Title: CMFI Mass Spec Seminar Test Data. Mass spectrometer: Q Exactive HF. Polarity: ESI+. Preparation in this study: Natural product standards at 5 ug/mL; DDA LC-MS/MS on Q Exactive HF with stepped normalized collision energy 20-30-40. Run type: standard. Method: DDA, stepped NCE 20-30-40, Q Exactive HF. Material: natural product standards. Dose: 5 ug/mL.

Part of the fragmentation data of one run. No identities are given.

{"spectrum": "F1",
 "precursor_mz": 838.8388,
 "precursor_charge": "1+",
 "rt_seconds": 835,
 "ms2": [[430.9137, 6], [362.9262, 17], [294.9389, 5], [226.9515, 100], [158.9642, 50], [90.9771, 47]]}

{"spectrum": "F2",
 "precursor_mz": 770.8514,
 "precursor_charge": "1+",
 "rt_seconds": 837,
 "ms2": [[362.9262, 10], [294.9391, 4], [226.9515, 100], [158.9641, 54], [90.9771, 55]]}

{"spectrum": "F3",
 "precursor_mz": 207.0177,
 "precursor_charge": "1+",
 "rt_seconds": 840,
 "ms2": [[184.0017, 12], [156.9908, 7], [133.9748, 35], [116.9723, 8], [115.9644, 100]]}

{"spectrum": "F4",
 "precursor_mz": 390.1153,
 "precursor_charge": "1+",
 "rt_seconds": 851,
 "ms2": [[357.2908, 6], [301.0414, 12], [285.0462, 77], [283.0307, 100], [281.8678, 6], [267.0383, 6], [267.0040, 8], [100.1103, 6], [73.0472, 6]]}

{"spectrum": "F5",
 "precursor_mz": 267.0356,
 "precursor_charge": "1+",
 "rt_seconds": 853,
 "ms2": [[267.0353, 20], [265.0190, 19], [252.9839, 25], [251.0048, 8], [248.9884, 5], [229.0015, 35], [227.0224, 11], [225.0432, 6], [211.0271, 6], [91.0579, 92], [73.0475, 100]]}

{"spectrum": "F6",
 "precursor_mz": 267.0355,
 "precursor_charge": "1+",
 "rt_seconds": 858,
 "ms2": [[267.0348, 21], [265.0192, 24], [252.9830, 27], [251.0040, 10], [248.9897, 6], [247.0126, 8], [229.0014, 36], [227.0223, 11], [225.0426, 4], [211.0280, 7], [91.0578, 100], [75.0267, 5], [73.0474, 95]]}

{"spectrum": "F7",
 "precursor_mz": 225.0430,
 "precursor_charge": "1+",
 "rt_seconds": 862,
 "ms2": [[225.0425, 100], [209.0295, 6], [201.9725, 3], [161.0813, 5]]}

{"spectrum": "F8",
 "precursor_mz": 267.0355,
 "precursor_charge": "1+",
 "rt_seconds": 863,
 "ms2": [[267.0348, 16], [265.0201, 20], [252.9830, 27], [251.0038, 6], [247.0123, 5], [229.0014, 32], [227.0221, 9], [223.7638, 4], [211.0261, 4], [91.0579, 93], [73.0474, 100], [57.0704, 4]]}

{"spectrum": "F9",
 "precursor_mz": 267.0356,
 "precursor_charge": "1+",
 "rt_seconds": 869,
 "ms2": [[267.0352, 21], [265.0195, 20], [252.9833, 29], [251.0047, 4], [250.9672, 4], [247.0109, 7], [229.0017, 37], [227.0223, 9], [225.0427, 9], [211.0280, 8], [91.0579, 96], [73.0474, 100], [57.0705, 4]]}

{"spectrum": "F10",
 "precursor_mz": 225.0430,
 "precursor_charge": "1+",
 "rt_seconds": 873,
 "ms2": [[225.0424, 100], [211.0083, 8], [209.0111, 4], [178.9557, 4], [177.9545, 4], [156.9754, 6], [97.0517, 3], [95.0858, 4]]}

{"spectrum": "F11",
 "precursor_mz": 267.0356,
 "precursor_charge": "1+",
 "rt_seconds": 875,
 "ms2": [[267.0353, 21], [265.0212, 18], [252.9831, 28], [251.0056, 7], [247.0119, 8], [229.0020, 30], [227.0232, 8], [225.0436, 5], [223.7708, 5], [211.0283, 7], [131.0837, 4], [95.0868, 4], [91.0579, 91], [73.0474, 100], [57.0713, 4]]}

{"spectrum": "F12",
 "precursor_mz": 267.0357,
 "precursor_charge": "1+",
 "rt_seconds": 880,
 "ms2": [[267.0352, 16], [265.0188, 22], [252.9837, 29], [251.0055, 6], [250.9743, 4], [229.0012, 32], [227.0231, 12], [225.0426, 5], [211.0273, 5], [91.0579, 85], [73.0474, 100]]}

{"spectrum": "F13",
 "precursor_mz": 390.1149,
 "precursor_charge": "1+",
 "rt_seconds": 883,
 "ms2": [[301.0398, 11], [285.0460, 60], [285.0106, 6], [283.0306, 100], [267.0003, 5], [99.9397, 4], [99.9312, 5]]}

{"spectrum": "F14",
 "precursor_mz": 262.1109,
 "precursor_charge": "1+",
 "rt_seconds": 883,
 "ms2": [[239.0950, 100], [221.0845, 10], [219.8971, 10], [155.1108, 5], [119.1279, 5], [114.0731, 7], [95.9563, 4], [91.0579, 53], [82.9827, 5], [73.0474, 49]]}

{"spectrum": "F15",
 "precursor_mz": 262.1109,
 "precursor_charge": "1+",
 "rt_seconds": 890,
 "ms2": [[239.0949, 100], [221.0839, 12], [91.0578, 47], [73.0474, 44]]}

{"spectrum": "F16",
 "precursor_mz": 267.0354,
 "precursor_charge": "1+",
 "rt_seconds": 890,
 "ms2": [[267.0351, 19], [265.0194, 22], [252.9832, 29], [251.0056, 7], [248.9896, 4], [247.0120, 7], [229.0015, 38], [227.0221, 11], [225.0430, 7], [211.0271, 7], [91.0579, 95], [73.0474, 100]]}

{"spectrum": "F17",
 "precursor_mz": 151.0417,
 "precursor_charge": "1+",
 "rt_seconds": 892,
 "ms2": [[151.0414, 72], [123.0796, 47], [110.0800, 78], [109.1017, 67], [109.0767, 53], [105.0702, 46], [95.0860, 100], [91.0584, 50], [81.0701, 59], [70.9040, 34], [69.0581, 43], [68.0330, 61], [67.0298, 90]]}

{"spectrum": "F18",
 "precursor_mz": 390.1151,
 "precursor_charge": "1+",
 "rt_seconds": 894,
 "ms2": [[352.7549, 4], [303.3255, 7], [301.0393, 7], [285.0455, 59], [283.0305, 100], [266.9984, 5], [198.8319, 4], [57.9481, 4]]}

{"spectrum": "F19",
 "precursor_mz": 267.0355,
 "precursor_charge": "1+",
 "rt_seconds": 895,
 "ms2": [[267.0353, 25], [265.0195, 22], [252.9830, 25], [251.0037, 9], [248.9891, 5], [247.0114, 6], [229.0015, 37], [227.0219, 14], [225.0421, 6], [91.0578, 91], [73.0474, 100]]}

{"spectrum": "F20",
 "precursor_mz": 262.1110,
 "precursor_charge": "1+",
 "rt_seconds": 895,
 "ms2": [[239.0946, 100], [223.0651, 5], [221.0850, 12], [91.0577, 60], [73.0474, 51]]}

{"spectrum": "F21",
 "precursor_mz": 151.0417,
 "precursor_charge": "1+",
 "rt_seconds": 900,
 "ms2": [[151.0411, 32], [141.9521, 33], [123.0807, 48], [110.0799, 35], [109.1010, 48], [109.0760, 38], [109.0652, 35], [105.0699, 25], [100.9356, 57], [95.0857, 100], [93.0547, 34], [82.0531, 36], [81.0701, 54], [73.0472, 36], [69.0578, 55], [69.0451, 33], [68.0331, 56], [67.0546, 43], [67.0297, 63]]}

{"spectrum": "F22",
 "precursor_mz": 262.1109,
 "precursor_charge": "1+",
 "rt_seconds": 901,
 "ms2": [[239.0949, 100], [221.0847, 11], [91.0579, 46], [73.0474, 44]]}

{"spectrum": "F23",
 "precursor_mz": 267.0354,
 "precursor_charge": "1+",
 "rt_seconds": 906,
 "ms2": [[267.0349, 20], [265.0196, 21], [252.9834, 28], [251.0022, 7], [248.9899, 5], [247.0124, 6], [240.9464, 4], [229.0015, 33], [227.0222, 11], [225.0425, 6], [218.0246, 7], [211.0267, 6], [91.0579, 87], [73.0474, 100]]}

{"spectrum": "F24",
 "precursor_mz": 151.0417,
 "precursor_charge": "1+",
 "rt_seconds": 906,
 "ms2": [[151.0411, 86], [123.0800, 75], [109.1017, 44], [109.0648, 89], [100.9358, 75], [95.0860, 94], [81.0706, 100], [73.0476, 51], [69.0579, 65], [68.0331, 96], [67.0548, 64], [67.0298, 63]]}

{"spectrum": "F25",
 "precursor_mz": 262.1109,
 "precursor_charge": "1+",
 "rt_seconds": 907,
 "ms2": [[239.0949, 100], [221.0844, 10], [91.0578, 49], [73.0474, 45]]}

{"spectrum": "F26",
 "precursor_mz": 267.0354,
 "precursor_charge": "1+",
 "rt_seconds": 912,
 "ms2": [[267.0350, 21], [265.0195, 23], [252.9830, 28], [251.0045, 8], [250.9696, 4], [248.9887, 5], [247.0126, 7], [240.9468, 6], [229.0014, 42], [227.0231, 11], [225.0419, 7], [218.0149, 7], [211.0274, 7], [91.0578, 100], [73.0474, 97]]}

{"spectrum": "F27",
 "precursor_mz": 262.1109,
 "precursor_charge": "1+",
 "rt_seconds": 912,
 "ms2": [[239.0950, 100], [221.0837, 10], [91.0579, 51], [73.0474, 40]]}

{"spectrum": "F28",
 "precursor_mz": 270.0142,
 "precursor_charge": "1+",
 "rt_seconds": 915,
 "ms2": [[268.0002, 72], [231.0012, 63], [228.0741, 59], [205.1771, 58], [140.0417, 59], [91.0580, 61], [82.9496, 51], [73.0473, 100]]}

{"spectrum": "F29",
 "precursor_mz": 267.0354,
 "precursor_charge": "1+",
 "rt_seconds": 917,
 "ms2": [[267.0352, 18], [265.0196, 20], [252.9833, 30], [251.0047, 8], [247.0120, 7], [229.0014, 35], [227.0229, 10], [225.0434, 5], [211.0273, 6], [91.0578, 100], [73.0474, 94]]}

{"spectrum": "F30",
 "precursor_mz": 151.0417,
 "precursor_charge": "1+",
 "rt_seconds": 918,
 "ms2": [[151.0414, 96], [123.0803, 66], [110.0799, 54], [109.1015, 38], [109.0650, 44], [105.0706, 31], [100.9358, 42], [95.0860, 100], [93.0548, 48], [91.0572, 36], [82.0532, 33], [81.0705, 39], [75.0441, 38], [73.0474, 33], [71.0302, 29], [69.0580, 36], [69.0455, 30], [68.0330, 77], [67.0548, 40]]}
